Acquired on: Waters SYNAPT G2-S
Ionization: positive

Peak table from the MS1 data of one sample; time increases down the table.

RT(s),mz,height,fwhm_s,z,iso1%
9,141.983,4.7e2,25,-,-
9,93.974,1.3e2,9,-,-
11,133.927,2.3e2,27,-,-
12,249.885,2.0e2,10,-,-
12,192.938,1.7e2,9,-,-
13,172.977,3.2e2,19,-,-
13,160.963,1.5e2,12,-,-
13,229.858,1.4e2,10,-,-
16,268.910,3.7e2,12,-,-
16,413.263,2.8e2,14,-,-
16,141.934,1.4e2,20,-,-
18,259.892,1.6e2,16,-,-
19,194.117,2.1e2,18,-,-
19,218.928,1.9e2,10,-,-
19,247.891,1.7e2,11,-,-
19,189.936,1.7e2,8,-,-
19,177.951,1.3e2,11,-,-
19,219.897,1.2e2,27,-,-
19,199.179,1.2e2,12,-,-
19,278.833,9.7e1,8,-,-
19,293.848,9.2e1,13,-,-
20,201.886,4.2e2,13,-,-
20,249.883,1.8e2,9,-,-
20,126.987,1.2e2,15,-,-
21,392.815,3.1e2,5,-,-
21,100.932,2.9e2,36,-,-
21,202.892,1.9e2,17,-,-
21,259.888,1.9e2,15,-,-
21,188.936,1.4e2,9,-,-
21,145.035,1.1e2,4,-,-
22,140.995,1.4e2,8,-,-
22,275.876,7.6e1,13,-,-
23,170.977,2.0e2,10,-,-
23,158.003,1.3e2,17,-,-
23,169.928,1.2e2,6,-,-
23,193.920,1.0e2,9,-,-
23,453.783,9.3e1,17,-,-
24,363.790,2.2e2,15,-,-
24,103.955,1.9e2,9,-,-
24,134.061,1.1e2,8,-,-
24,226.894,9.2e1,6,-,-
25,145.954,1.6e2,12,-,-
25,168.953,1.5e2,10,-,-
25,249.887,1.2e2,11,-,-
25,97.960,1.2e2,12,-,-
25,292.858,7.7e1,9,-,-
27,166.957,2.4e2,28,-,-
27,248.859,1.6e2,6,-,-
28,140.961,2.3e2,8,-,-
28,138.963,1.9e2,11,-,-
29,236.937,3.2e2,4,-,-
29,307.863,2.0e2,11,-,-
29,130.007,1.8e2,5,-,-
29,242.886,1.7e2,10,-,-
29,250.899,1.5e2,15,-,-
29,86.018,8.4e1,13,-,-
30,250.116,2.0e2,5,-,-
30,301.075,2.0e2,6,-,-
30,347.809,1.4e2,5,-,-
30,127.956,9.0e1,4,-,-
31,307.859,2.1e2,5,-,-
31,138.972,2.0e2,4,-,-
31,136.922,1.4e2,17,-,-
31,218.929,1.1e2,9,-,-
32,262.854,3.6e2,8,-,-
32,89.940,3.3e2,11,-,-
32,319.860,3.0e2,5,-,-
32,86.953,1.9e2,13,-,-
32,56.942,1.6e2,7,-,-
32,93.974,9.5e1,19,-,-
33,138.992,2.5e2,7,-,-
33,96.971,1.6e2,9,-,-
33,153.911,1.4e2,10,-,-
33,341.840,9.6e1,7,-,-
33,285.874,7.7e1,9,-,-
34,161.011,1.9e2,9,-,-
34,143.959,1.8e2,14,-,-
34,222.894,7.5e1,6,-,-
34,171.148,3.6e2,8,-,-
34,223.907,2.5e2,27,-,-
34,186.899,2.3e2,9,-,-
34,263.899,1.3e2,10,-,-
34,217.103,8.2e1,9,-,-
35,295.836,2.2e2,7,-,-
35,319.954,1.6e2,9,-,-
35,112.968,1.1e2,5,-,-
37,363.786,1.9e2,10,-,-
37,115.979,1.3e2,27,-,-
37,229.140,5.8e1,6,-,-
38,202.895,1.9e2,6,-,-
38,154.989,1.4e2,21,-,-
38,250.953,1.4e2,8,-,-
38,135.992,1.2e2,14,-,-
38,181.986,1.0e2,9,-,-
38,212.916,9.1e1,9,-,-
40,142.960,2.4e2,17,-,-
40,261.906,1.7e2,18,-,-
40,262.853,1.6e2,7,-,-
40,256.889,1.4e2,14,-,-
40,296.901,1.1e2,11,-,-
41,309.935,1.5e2,18,-,-
42,219.934,2.2e2,12,-,-
42,179.917,2.0e2,7,-,-
42,392.808,6.8e1,8,-,-
43,139.964,3.1e2,4,-,-
43,172.863,8.7e1,13,-,-
44,177.127,1.3e2,11,-,-
44,213.888,3.1e2,14,-,-
44,189.934,1.9e2,4,-,-
44,141.934,1.5e2,11,-,-
44,201.884,1.4e2,14,-,-
44,154.980,1.4e2,13,-,-
44,236.939,1.3e2,12,-,-
45,218.928,2.7e2,12,-,-
45,183.114,1.6e2,10,-,-
45,138.988,1.6e2,24,-,-
45,318.792,1.3e2,10,-,-
45,243.884,1.1e2,21,-,-
45,257.893,8.1e1,4,-,-
46,192.948,3.2e2,16,-,-
46,363.786,2.5e2,10,-,-
46,176.984,1.5e2,19,-,-
46,112.970,1.4e2,8,-,-
46,223.903,1.3e2,6,-,-
46,179.924,9.1e1,6,-,-
46,168.955,8.9e1,5,-,-
46,132.003,7.0e1,10,-,-
47,138.971,2.9e2,14,-,-
47,177.958,1.6e2,4,-,-
47,278.835,1.5e2,6,-,-
47,70.942,1.3e2,16,-,-
47,55.934,1.1e2,11,-,-
47,122.060,1.0e2,11,-,-
47,191.142,9.5e1,6,-,-
47,261.901,7.3e1,4,-,-
48,309.850,2.1e2,14,-,-
48,137.967,2.1e2,5,-,-
48,161.095,1.9e2,9,-,-
48,96.972,1.6e2,10,-,-
48,277.876,1.3e2,6,-,-
48,73.938,1.3e2,8,-,-
48,255.878,9.1e1,8,-,-
49,101.964,1.7e2,12,-,-
49,193.918,1.5e2,13,-,-
49,302.816,1.4e2,10,-,-
49,259.892,1.2e2,13,-,-
49,152.903,1.1e2,8,-,-
49,113.941,9.0e1,8,-,-
50,307.858,2.0e2,7,-,-
50,269.912,1.7e2,16,-,-
50,102.013,1.5e2,12,-,-
50,193.904,1.3e2,9,-,-
50,114.984,1.2e2,13,-,-
50,115.965,1.0e2,19,-,-
50,179.929,8.9e1,8,-,-
51,149.023,1.8e2,20,-,-
51,259.889,1.7e2,9,-,-
51,167.918,1.3e2,15,-,-
51,236.936,1.3e2,11,-,-
51,140.093,1.1e2,9,-,-
53,428.035,9.9e1,8,-,-
53,275.874,8.3e1,9,-,-
53,127.956,6.7e1,10,-,-
54,152.057,2.3e2,8,-,-
54,97.960,1.4e2,12,-,-
54,296.842,7.1e1,6,-,-
55,194.117,2.4e2,14,-,-
55,208.943,1.3e2,17,-,-
55,178.908,9.0e1,9,-,-
56,181.932,3.3e2,15,-,-
56,262.860,2.3e2,5,-,-
56,109.969,1.3e2,8,-,-
56,92.967,1.3e2,9,-,-
56,290.857,1.0e2,5,-,-
56,192.945,3.9e2,5,-,-
56,279.861,2.5e2,9,-,-
56,161.012,2.2e2,7,-,-
56,153.910,1.9e2,10,-,-
56,118.086,1.8e2,12,-,-
56,166.959,1.6e2,10,-,-
56,392.809,1.4e2,8,-,-
56,216.872,1.1e2,8,-,-
56,177.946,1.0e2,5,-,-
56,158.973,9.8e1,15,-,-
57,110.008,3.3e2,8,-,-
57,82.013,1.8e2,5,-,-
57,115.966,1.1e2,4,-,-
57,158.959,7.8e1,12,-,-
58,111.968,3.3e2,4,-,-
58,198.938,2.2e2,6,-,-
58,261.908,2.1e2,7,-,-
58,136.063,1.9e2,6,-,-
59,214.915,4.6e2,9,-,-
59,268.910,3.3e2,5,-,-
59,140.964,2.8e2,4,-,-
59,143.959,2.6e2,5,-,-
59,125.986,2.3e2,9,-,-
59,219.897,1.7e2,6,-,-
59,134.941,1.6e2,15,-,-
59,275.888,1.3e2,10,-,-
